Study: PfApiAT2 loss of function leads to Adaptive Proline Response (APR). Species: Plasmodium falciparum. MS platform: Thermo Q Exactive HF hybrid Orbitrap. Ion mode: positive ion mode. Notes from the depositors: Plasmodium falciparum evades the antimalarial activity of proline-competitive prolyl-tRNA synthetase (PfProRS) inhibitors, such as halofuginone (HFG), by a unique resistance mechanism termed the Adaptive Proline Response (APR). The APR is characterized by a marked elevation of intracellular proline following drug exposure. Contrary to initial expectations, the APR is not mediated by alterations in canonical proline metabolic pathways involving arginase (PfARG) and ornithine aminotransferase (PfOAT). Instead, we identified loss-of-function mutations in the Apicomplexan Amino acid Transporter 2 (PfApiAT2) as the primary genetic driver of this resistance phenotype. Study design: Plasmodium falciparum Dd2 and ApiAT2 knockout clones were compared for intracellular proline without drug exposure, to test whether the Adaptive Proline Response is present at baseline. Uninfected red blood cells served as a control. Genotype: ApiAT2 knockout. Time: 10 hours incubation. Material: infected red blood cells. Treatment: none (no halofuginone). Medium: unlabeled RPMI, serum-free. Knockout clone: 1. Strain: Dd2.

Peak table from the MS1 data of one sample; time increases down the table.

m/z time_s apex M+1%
228.268 287 1.0e6 19
109.084 287 5.6e5 -
83.060 287 4.7e5 -
200.201 287 9.3e5 -
274.274 287 2.6e5 -
199.032 287 2.4e6 -
131.045 288 2.1e6 -
74.024 288 2.1e6 -
144.138 288 3.0e5 -
178.048 288 2.7e5 -
74.024 289 1.9e6 -
261.130 289 2.8e5 -
298.310 289 1.2e6 22
146.154 289 5.2e5 10
122.097 289 3.8e5 -
164.056 289 1.9e6 -
134.048 289 8.7e5 -
134.051 289 3.4e5 -
165.087 289 2.6e5 -
300.325 289 2.5e5 -
175.071 290 5.9e5 -
85.028 290 3.0e5 -
164.091 290 2.7e5 -
198.097 290 4.7e5 -
147.076 290 4.3e5 -
180.086 290 3.2e5 -
127.039 290 2.6e5 -
173.021 290 8.1e5 -
337.273 290 8.0e5 -
313.273 290 5.3e5 -
341.304 290 2.9e5 -
138.049 291 9.4e5 -
629.490 291 5.8e5 -
98.984 291 2.8e5 -
655.507 291 4.7e5 -
621.486 291 4.6e5 40
742.537 291 3.1e5 55
561.486 291 2.9e5 32
775.546 291 3.1e6 50
623.502 291 2.6e6 44
549.487 291 2.4e6 32
339.288 291 2.3e6 24
651.533 291 2.2e6 44
749.530 291 2.2e6 46
788.542 291 2.0e6 41
653.549 291 2.0e6 42
773.530 291 1.9e6 50
589.518 291 1.9e6 34
591.534 291 1.8e6 43
764.542 291 1.8e6 47
797.530 291 1.7e6 56
771.514 291 1.6e6 49
563.502 291 1.4e6 52
747.516 291 1.3e6 43
629.548 291 1.2e6 39
799.545 291 8.3e5 -
795.514 291 8.1e5 47
786.526 291 7.6e5 33
769.498 291 7.2e5 50
587.503 291 5.3e5 50
649.517 291 5.2e5 50
613.517 291 4.8e5 37
493.292 291 4.3e5 27
793.499 291 3.8e5 43
475.281 291 3.5e5 43
630.492 291 3.0e5 -
611.501 291 2.9e5 42
615.534 291 2.9e5 40
227.033 291 2.8e5 -
282.278 291 2.7e5 -
762.526 292 6.6e5 35
745.500 292 4.3e5 56
617.549 292 3.1e5 39
361.273 292 3.0e5 -
571.471 292 2.6e5 -
138.049 292 2.4e6 -
138.042 293 8.5e5 -
79.021 294 4.9e5 -
690.505 294 4.6e5 51
692.521 294 3.0e5 44
182.103 294 1.3e6 10
256.175 294 2.8e5 -
239.148 294 1.8e6 11
102.128 294 1.5e6 8
108.081 294 1.3e6 -
284.206 294 3.2e5 13
159.027 295 2.1e6 6
124.087 295 1.5e6 -
674.133 295 5.9e5 -
261.130 295 2.7e5 -
138.042 295 1.0e6 7
141.958 295 3.5e5 -
108.081 296 1.2e6 -
137.041 296 5.2e5 -
214.081 296 3.6e5 -
273.084 296 2.6e5 -
653.549 297 9.6e5 54
214.079 297 3.6e5 -
627.533 297 1.6e6 53
625.517 297 1.5e6 43
